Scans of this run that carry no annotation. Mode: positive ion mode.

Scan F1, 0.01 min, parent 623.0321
**MAIN PEAKS [20-100%]** 477.983 540.003 558.013 623.032
**OTHER PEAKS [0-20%]** 289.927 331.940 351.949 353.942 393.962 413.968 415.964 455.980 457.979 475.988 541.006 559.019

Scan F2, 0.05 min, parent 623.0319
**MAIN PEAKS [20-100%]** 477.983 540.003 558.013 623.032
**OTHER PEAKS [0-20%]** 289.925 331.939 351.948 393.960 413.967 415.963 455.981 457.975 475.988 541.005 559.022

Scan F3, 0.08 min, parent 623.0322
**MAIN PEAKS [20-100%]** 477.984 540.003 558.015 623.032
**OTHER PEAKS [0-20%]** 331.942 351.948 353.942 393.961 413.969 415.965 455.982 457.978 475.987 541.005

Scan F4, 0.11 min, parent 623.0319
**MAIN PEAKS [20-100%]** 477.983 540.003 558.013 623.032
**OTHER PEAKS [0-20%]** 287.929 289.926 331.939 351.947 393.961 413.967 415.964 455.979 457.978 475.987 541.004

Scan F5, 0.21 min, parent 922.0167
**MAIN PEAKS [20-100%]** 133.060 147.078 922.020
**OTHER PEAKS [0-20%]** 84.033 84.980 116.031 126.015 127.002 130.049 145.015 156.043 163.029 168.034 186.050 204.060 261.140 270.092 273.123 276.144 279.187 291.143 293.200 300.102 309.151 310.156 333.168 336.129 349.158 362.193 366.130 432.166 448.167 461.270 481.163 528.947 532.309

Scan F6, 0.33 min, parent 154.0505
**MAIN PEAKS [20-100%]** 82.004 83.013 93.000 110.030 134.994
**OTHER PEAKS [0-20%]** 67.998 79.978 80.996 95.017 109.010 109.993 111.011 111.034 121.002 128.009 135.997 152.024

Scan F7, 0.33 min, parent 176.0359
**MAIN PEAKS [20-100%]** 70.014 72.030 116.031 130.062
**OTHER PEAKS [0-20%]** 71.017 84.034 97.032 158.058 176.036

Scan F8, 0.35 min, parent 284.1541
**MAIN PEAKS [20-100%]** 110.030 152.023 154.051
**OTHER PEAKS [0-20%]** 83.013 83.997 84.033 92.999 109.992 111.033 116.030 134.994 139.015 150.025 151.025 151.998 153.008 153.024 155.055 156.044 172.064 181.069 209.066 227.079 284.155

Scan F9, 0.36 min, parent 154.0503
**MAIN PEAKS [20-100%]** 109.993 110.030 128.006 134.994
**OTHER PEAKS [0-20%]** 79.976 80.996 82.005 83.013 84.033 92.960 93.000 95.015 106.992 111.000 129.012 134.006 135.998 152.023

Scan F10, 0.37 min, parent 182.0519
**MAIN PEAKS [20-100%]** 91.008 95.005 107.007 119.009 123.005 136.039
**OTHER PEAKS [0-20%]** 76.987 83.997 84.032 92.013 93.995 96.006 103.012 105.002 108.012 108.037 109.023 110.030 117.016 118.025 120.012 124.010 137.042 147.011 154.044

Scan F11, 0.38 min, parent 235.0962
**MAIN PEAKS [20-100%]** 110.030 146.025 235.097
**OTHER PEAKS [0-20%]** 70.014 74.010 80.996 82.005 83.012 84.033 86.049 92.999 102.012 111.032 120.027 121.001 121.034 123.016 125.033 128.011 129.065 136.039 137.035 138.030 147.029 148.011 149.037 153.035 154.041 162.071 163.072 166.030 173.038 189.084 207.100 217.084 218.070

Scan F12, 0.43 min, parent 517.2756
**MAIN PEAKS [20-100%]** 129.064 147.078 175.060 203.059 244.144 315.188 517.275
**OTHER PEAKS [0-20%]** 70.014 84.033 86.049 127.048 130.048 141.067 143.083 155.058 156.044 169.066 173.099 176.064 201.097 204.061 215.115 216.074 226.131 243.114 245.148 255.087 258.125 259.073 272.116 274.104 276.137 316.189 326.119 389.229 500.243

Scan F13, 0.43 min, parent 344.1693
**MAIN PEAKS [20-100%]** 70.014 72.031 86.049 102.012 116.030 130.012 183.084 195.050 201.097 217.057 227.079 229.095 244.107
**OTHER PEAKS [0-20%]** 83.997 87.009 117.034 125.032 129.065 132.064 136.003 141.067 147.042 154.016 155.085 156.070 157.028 175.040 181.068 199.044 199.081 200.029 209.067 211.081 216.073 228.082 234.086

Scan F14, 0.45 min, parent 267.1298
**MAIN PEAKS [20-100%]** 84.033 110.029 120.041 129.065 226.095
**OTHER PEAKS [0-20%]** 83.997 85.037 86.050 87.992 90.009 103.011 111.050 115.009 121.044 130.049 130.068 132.065 139.051 143.084 152.109 156.043 157.029 175.042 184.080 189.095 197.139 198.098 203.115 208.082 209.067 210.069 214.168 223.132 224.152 227.082 244.108

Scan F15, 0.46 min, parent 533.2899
**MAIN PEAKS [20-100%]** 129.065 444.239
**OTHER PEAKS [0-20%]** 84.033 86.049 116.030 130.068 143.083 157.028 175.041 197.138 198.098 201.097 203.040 203.114 209.067 215.116 226.095 227.083 229.095 244.108 244.144 295.123 313.136 314.139 331.148 331.220 332.152 344.170 347.179 357.201 385.199 416.241 426.228 445.243 446.250 533.290

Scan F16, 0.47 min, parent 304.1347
**MAIN PEAKS [20-100%]** 86.049 143.083
**OTHER PEAKS [0-20%]** 70.014 84.033 87.009 87.054 87.993 97.981 104.011 110.030 110.055 128.069 129.065 134.008 136.039 138.055 141.066 144.086 155.085 156.069 157.072 157.100 166.056 171.083 173.099 174.102 175.090 183.085 185.064 200.113 201.098 202.098 203.077 227.089 244.145 247.114

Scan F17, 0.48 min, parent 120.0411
**MAIN PEAKS [20-100%]** 91.008 103.011 105.002
**OTHER PEAKS [0-20%]** 64.985 76.989 77.992 80.985 92.013 93.023 94.020 95.004 96.007 102.004 104.014 106.007 117.015 118.025 120.041

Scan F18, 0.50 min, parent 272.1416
**MAIN PEAKS [20-100%]** 70.014 127.048 155.048 215.114
**OTHER PEAKS [0-20%]** 71.016 83.011 83.996 84.033 86.050 91.007 109.034 110.029 112.045 119.009 120.042 126.014 128.034 128.052 129.066 130.046 136.039 140.034 153.035 154.050 156.052 169.102 170.086 173.060 181.105 187.080 197.100 209.103 216.117 241.109 255.112 258.134

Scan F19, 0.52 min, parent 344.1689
**MAIN PEAKS [20-100%]** 70.014 72.030 102.012 116.030 183.084 199.081 201.097 227.079 229.096
**OTHER PEAKS [0-20%]** 83.997 84.034 86.050 117.034 118.046 120.040 130.012 133.024 138.057 147.042 154.016 155.085 156.069 181.068 184.086 185.137 200.084 202.101 209.066 211.081 216.073 217.059 228.084 230.096 244.109 247.109 344.168

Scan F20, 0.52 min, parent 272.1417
**MAIN PEAKS [20-100%]** 70.014 127.048 155.048 215.114
**OTHER PEAKS [0-20%]** 71.017 83.997 84.034 86.049 109.035 110.029 110.054 111.030 112.045 112.071 114.013 120.040 128.034 128.052 129.065 130.013 130.060 136.039 140.035 142.083 151.087 154.042 156.050 160.029 169.101 173.061 181.104 183.083 197.105 216.118 255.111 258.138

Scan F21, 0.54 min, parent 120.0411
**MAIN PEAKS [20-100%]** 91.009 103.011 105.002
**OTHER PEAKS [0-20%]** 64.988 76.989 77.994 80.001 80.985 92.012 93.011 95.004 102.003 104.013 106.005 107.979 117.017 118.025 120.041

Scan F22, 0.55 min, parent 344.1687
**MAIN PEAKS [20-100%]** 70.014 72.030 102.011 116.030 183.084 199.081 201.097 227.079 229.095
**OTHER PEAKS [0-20%]** 71.017 83.997 86.050 110.030 117.033 118.046 120.041 129.064 130.012 138.055 147.043 156.070 173.099 181.068 183.120 184.089 185.137 200.085 202.101 209.068 211.085 228.083 230.096 244.107 245.092 247.108 344.169

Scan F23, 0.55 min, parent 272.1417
**MAIN PEAKS [20-100%]** 70.014 127.049 155.048 215.114
**OTHER PEAKS [0-20%]** 71.017 83.996 84.033 86.049 91.009 109.034 110.029 111.032 112.043 119.009 120.042 126.014 128.033 128.053 129.064 130.012 136.040 138.019 140.038 142.014 154.040 156.046 160.027 169.102 173.062 187.078 199.082 209.104 216.117 241.109 255.112 258.137

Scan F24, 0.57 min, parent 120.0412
**MAIN PEAKS [20-100%]** 91.009 103.011 105.002
**OTHER PEAKS [0-20%]** 64.985 73.966 76.990 80.002 80.986 92.011 93.017 95.004 96.007 102.003 104.014 106.005 118.025 120.040

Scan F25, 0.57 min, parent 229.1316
**MAIN PEAKS [20-100%]** 70.014
**OTHER PEAKS [0-20%]** 67.997 71.018 83.997 84.033 86.049 110.030 116.032 125.032 153.069 181.069 182.070 183.121 209.068 229.132

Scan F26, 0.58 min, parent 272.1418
**MAIN PEAKS [20-100%]** 70.014 127.049 136.039 155.049 215.114
**OTHER PEAKS [0-20%]** 71.018 83.997 84.033 86.049 91.008 98.018 110.029 112.046 112.071 114.013 119.009 120.042 128.033 128.052 129.064 130.009 130.068 140.037 156.049 157.077 160.029 169.102 181.066 187.080 197.100 199.080 209.105 216.117 241.108 255.114 258.139

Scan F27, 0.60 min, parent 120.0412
**MAIN PEAKS [20-100%]** 91.008 103.011 105.001
**OTHER PEAKS [0-20%]** 76.990 77.994 80.987 92.011 93.024 95.004 102.005 104.014 106.004 117.017 118.024 120.042

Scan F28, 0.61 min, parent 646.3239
**MAIN PEAKS [20-100%]** 201.061 244.145 332.115 646.324
**OTHER PEAKS [0-20%]** 70.014 84.033 102.012 104.010 129.064 130.048 147.078 155.048 169.066 173.062 183.048 201.097 202.064 203.061 215.115 226.132 227.080 229.094 245.147 269.094 304.118 310.113 314.102 315.106 315.188 316.190 333.117 403.156 446.237 517.277 628.313 644.313

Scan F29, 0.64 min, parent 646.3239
**MAIN PEAKS [20-100%]** 201.061 244.144 332.114 646.324
**OTHER PEAKS [0-20%]** 70.014 84.033 102.012 104.010 116.030 129.065 130.049 147.078 169.067 173.062 183.048 201.096 202.064 203.061 215.114 226.132 227.081 238.098 245.148 269.093 304.117 314.102 315.103 315.188 316.188 333.118 375.158 403.156 446.237 517.277 628.312 629.312

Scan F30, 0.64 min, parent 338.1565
**MAIN PEAKS [20-100%]** 83.997 102.012 130.012 148.026 241.108 258.136 286.134
**OTHER PEAKS [0-20%]** 70.014 84.033 86.049 110.030 112.046 120.042 129.064 131.016 140.046 157.076 167.051 181.069 183.083 195.049 197.103 199.081 203.076 207.088 209.067 215.114 227.080 241.060 242.112 259.073 259.140 268.121 269.106 285.150 287.137

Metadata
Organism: Paenibacillus peoriae
Acquired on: impact HD
Preparation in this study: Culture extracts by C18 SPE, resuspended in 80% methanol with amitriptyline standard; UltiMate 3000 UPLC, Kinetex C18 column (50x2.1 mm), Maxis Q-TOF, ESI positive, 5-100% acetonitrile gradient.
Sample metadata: medium: DSMZ medium 535; setting: growth temperature 30 C; extract: water; strain: DSM 8320
Dataset: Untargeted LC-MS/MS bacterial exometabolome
